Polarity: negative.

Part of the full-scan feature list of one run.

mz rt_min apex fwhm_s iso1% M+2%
465.089 10.91 1.5e5 12 24 11
132.974 10.91 1.1e5 6 - -
307.031 10.91 1.1e5 7 - -
229.036 10.91 8.0e4 30 - -
158.010 10.91 7.9e4 15 - -
303.036 10.91 7.4e4 11 27 -
178.008 10.91 7.2e4 14 - -
174.947 10.91 5.3e4 15 - -
153.020 10.91 5.2e4 35 - -
174.966 10.91 4.7e4 8 - -
187.025 10.91 4.1e4 11 - -
325.042 10.91 3.9e4 5 - -
352.983 10.91 3.7e4 8 - -
318.048 10.93 1.9e5 12 - -
321.047 10.93 3.5e5 9 10 -
100.041 10.93 1.6e5 91 - -
365.018 10.93 6.8e4 13 - -
369.032 10.93 6.5e4 10 - -
507.044 10.93 4.3e4 8 - -
723.916 10.93 4.1e4 8 - -
144.067 10.93 3.7e4 11 - -
122.025 10.96 6.3e4 12 - -
625.950 10.96 6.2e4 5 - -
407.009 10.96 5.5e4 15 - -
703.994 10.96 5.2e4 8 - -
140.036 10.96 3.8e4 8 - -
326.974 10.98 6.7e4 13 - -
404.029 10.98 5.6e4 15 - -
348.027 10.98 4.5e5 6 - -
390.037 10.98 4.2e5 5 - -
406.032 10.98 2.0e5 11 - -
424.041 10.98 1.8e5 6 - -
426.983 10.98 1.3e5 6 27 -
537.054 10.98 1.3e5 6 12 -
389.018 10.98 1.2e5 6 - -
146.994 10.98 9.9e4 8 - -
289.033 10.98 9.1e4 12 - -
170.994 10.98 8.6e4 14 - -
625.937 10.98 7.3e4 9 41 -
610.074 10.98 4.8e4 6 - -
